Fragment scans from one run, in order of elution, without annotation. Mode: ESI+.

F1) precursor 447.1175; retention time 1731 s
149.0231|7
149.0449|55
150.0425|4
151.0417|18
167.0552|11
225.0436|4
227.0395|9
325.9948|5
326.9823|13
341.0185|7
342.0192|6
343.0158|75
344.9921|4
359.0286|16
360.0307|20
361.0264|100
364.1772|4
422.0209|4

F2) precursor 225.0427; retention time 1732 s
105.0337|16
107.9281|2
147.0438|3
151.1234|4
161.1317|3
180.9610|4
184.8896|5
196.9772|3
197.0956|7
198.9719|11
207.0311|6
207.1490|9
209.0288|100
211.0082|61
212.9865|4
214.9854|9
216.9820|25
217.9797|4

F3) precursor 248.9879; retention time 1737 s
123.1457|1
135.1171|1
161.0964|4
205.0276|6
208.0309|2
225.0429|5
226.0430|22
228.0225|1
238.9676|4
248.9886|100

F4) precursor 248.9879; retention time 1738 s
123.1061|6
153.0824|7
160.9735|6
163.0713|7
173.1677|27
175.0284|7
176.1001|17
189.0715|15
191.0279|7
193.0971|7
205.0379|17
207.0240|16
208.0723|100
213.1702|13
221.2009|13
226.0255|6
231.2005|76
239.0211|7

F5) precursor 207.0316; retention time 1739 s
70.0454|6
95.0226|5
96.1057|6
125.0072|55
137.1319|9
144.1122|5
147.1439|10
148.0123|4
151.1747|6
161.0863|14
165.1649|40
165.9973|8
175.0965|4
189.1442|100
190.0049|8
192.9910|99
196.9734|8
204.1217|8

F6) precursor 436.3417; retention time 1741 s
96.0294|5
98.9843|50
100.1122|100
119.9220|4
149.0232|26
210.9505|7
226.9646|6
231.8519|6

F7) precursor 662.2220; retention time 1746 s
225.0780|33
226.9652|19
359.0580|51
373.1690|50
374.0800|59
375.0400|100
375.9951|46
377.0976|38
449.1390|39
450.0846|27
451.0699|25
477.4528|24
564.5558|25
599.1109|74
617.4210|26
618.5679|20
643.6604|37
644.4612|33

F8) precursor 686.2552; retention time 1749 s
341.1342|8
342.0627|9
342.9928|11
355.1297|24
356.1072|5
357.0250|18
371.1526|6
429.1192|49
430.0497|43
431.0831|100
491.2022|5
588.5261|6
605.5377|6
623.3242|6
641.5210|8
667.4816|8
668.4914|17
669.3303|12

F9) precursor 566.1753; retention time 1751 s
207.0797|2
223.0300|16
281.0237|23
297.0926|26
298.9648|25
371.0907|5
372.0738|4
408.3193|3
461.1363|14
468.5478|2
489.0903|3
503.1956|10
506.2317|3
521.0748|100
548.2950|15
549.3531|4
550.1309|3

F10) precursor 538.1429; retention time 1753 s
149.0448|88
151.0416|31
167.0554|18
184.0729|17
223.0646|14
281.0512|72
282.0525|33
283.0484|68
299.0616|83
300.0626|38
301.0591|100
328.9644|13
343.0189|16
346.9745|25
361.0268|19
417.0350|72
419.8537|16
478.8655|15

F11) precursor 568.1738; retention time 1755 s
223.0773|5
281.0550|9
282.0269|4
283.0717|11
297.1269|7
298.2242|7
299.0271|15
299.9627|5
300.9503|6
445.4522|3
463.1600|12
481.3510|4
505.3716|16
510.4388|7
523.0944|100
549.7723|14
550.4621|23
551.3344|11

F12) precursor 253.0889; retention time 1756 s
123.0933|4
125.1625|4
127.1186|4
137.1603|6
150.9945|4
167.1309|4
168.9597|11
177.0588|5
178.9985|5
193.0811|18
194.9644|61
197.1460|7
207.1457|7
210.9757|92
211.7990|4
217.1809|22
235.1007|100
236.0938|5

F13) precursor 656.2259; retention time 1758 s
206.9521|8
222.9706|23
297.0420|5
355.0171|34
371.0360|100
371.6734|4
389.0251|3
429.0622|4
445.0779|42
593.0739|22

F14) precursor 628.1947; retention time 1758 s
206.9057|6
222.9468|34
297.0748|3
341.2680|25
342.2918|10
355.0845|15
371.0225|100
371.7361|4
389.1060|4
433.1260|4
445.1382|33
505.2340|4
523.0617|3
583.3541|3
592.5227|6
593.1902|27
610.5045|10
611.2642|12

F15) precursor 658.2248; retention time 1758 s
207.0204|8
208.9851|7
222.9917|22
224.1033|8
225.0506|12
297.0963|3
355.1003|24
356.1287|12
357.0513|42
371.0490|53
372.0737|40
373.0544|100
431.1894|5
445.1295|16
446.1539|21
447.1589|41
595.2104|41
641.5480|3

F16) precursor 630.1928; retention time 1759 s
207.2083|9
223.0425|35
224.0364|10
225.0435|19
342.1385|14
345.2806|15
355.2711|10
371.1099|37
372.0392|33
373.1132|98
445.0765|9
446.9659|58
573.5498|13
579.1243|10
595.0798|100
611.5190|9
612.3862|32
613.1693|32

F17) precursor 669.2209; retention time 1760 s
297.1960|20
309.0644|19
355.1447|20
382.9934|24
384.1158|21
455.3745|20
484.4192|58
504.0880|24
571.5529|90
581.3502|26
605.5548|38
610.7853|47
613.4080|24
624.6984|50
625.5554|33
637.4319|22
650.7570|57
651.5609|100

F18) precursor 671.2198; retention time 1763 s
416.1107|20
466.8350|19
505.3109|23
506.1465|41
520.1684|88
535.2164|22
551.5887|34
556.5587|19
573.5372|92
594.1430|36
610.2711|18
613.1813|47
626.1572|43
627.6365|35
635.4903|27
652.8163|100
653.5812|56
654.3604|39

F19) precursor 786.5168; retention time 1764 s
183.9765|22
184.8170|4
208.0416|4
282.3536|3
579.5542|3
601.5573|100
602.3094|3
627.5668|4
645.6675|7
663.6022|3
688.5841|5
699.6146|7
726.4414|5
727.6865|11
751.4437|4
768.7589|18
769.7965|7
771.2402|3

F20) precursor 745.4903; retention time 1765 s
184.0370|2
203.1243|3
219.0989|100
219.8934|3
504.1834|2
560.3734|3
580.0277|2
647.5172|3
671.8710|3
672.4720|12
685.4788|4
727.8883|25
728.5616|40

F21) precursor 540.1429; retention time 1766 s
283.0598|6
393.3418|4
425.2873|5
435.4432|10
455.0484|6
459.3440|12
464.3455|4
477.3285|72
479.7751|7
480.5255|8
482.3080|8
494.3764|5
495.4758|47
505.2645|5
507.2196|32
521.3616|8
522.3928|61
523.1789|100

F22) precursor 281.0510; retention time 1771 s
97.1036|4
105.1111|5
107.0488|4
123.1203|5
155.1113|4
179.1000|3
207.0082|5
209.0382|3
221.0254|38
222.0450|5
222.9957|5
235.2214|14
239.1752|7
245.1244|11
253.2067|5
262.2339|6
263.1231|100
264.2032|13

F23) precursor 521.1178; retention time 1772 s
184.1401|10
223.0133|17
224.0382|15
281.0859|34
282.0732|40
297.1298|11
298.1655|11
299.2248|15
337.3852|10
445.1261|75
459.2778|70
461.4636|7
462.4976|9
464.3828|11
477.4818|17
503.5477|53
504.3673|100
505.4982|20

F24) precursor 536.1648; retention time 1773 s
147.0657|4
149.0450|49
167.0554|10
221.0843|13
223.0635|9
225.0441|2
239.0949|6
281.0514|83
297.0825|2
299.0620|100
326.9658|5
341.0180|12
344.9766|16
355.0710|2
359.0287|15
415.0368|60
503.1074|8

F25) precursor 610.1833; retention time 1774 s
149.0447|18
167.0552|3
221.0840|29
225.0428|3
239.0947|16
266.9987|6
281.0510|16
285.0095|34
299.0617|20
344.9756|5
355.0696|100
400.9843|12
415.0361|9
418.9954|7

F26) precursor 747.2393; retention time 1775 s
124.9370|4
128.0505|2
142.9486|5
184.0732|100
185.0769|5
265.1952|2
280.8734|2
356.0718|2
463.2195|21
465.2335|10
649.5139|2
668.4587|2

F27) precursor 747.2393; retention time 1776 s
184.0764|40
219.2087|12
220.2039|15
237.0856|34
238.0640|18
355.0638|77
356.0299|68
371.0585|83
372.1212|100
429.3133|13
430.2037|19
606.6941|11
649.6167|30
652.1323|11
684.1268|15
728.8434|22
729.7114|27
730.6517|14

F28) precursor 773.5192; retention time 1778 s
184.0111|10
219.1296|70
325.2785|10
559.9542|12
588.6195|15
630.4547|10
632.5372|25
634.2031|14
657.6577|10
672.4594|12
675.7327|31
713.4282|10
714.4713|16
717.4724|10
728.6449|16
737.6036|15
755.6772|100
756.2990|43

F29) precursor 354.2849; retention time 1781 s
103.0153|100
175.0601|65
266.9580|17
309.1583|4
336.3069|9
337.1967|36

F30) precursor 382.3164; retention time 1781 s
97.1022|4
103.0755|100
112.9103|3
323.2263|10
341.2336|6

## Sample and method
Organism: Mus musculus
Instrument: LTQ Orbitrap Velos Pro
Method: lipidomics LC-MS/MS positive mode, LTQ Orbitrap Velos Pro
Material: lung
Time: 2 days
Data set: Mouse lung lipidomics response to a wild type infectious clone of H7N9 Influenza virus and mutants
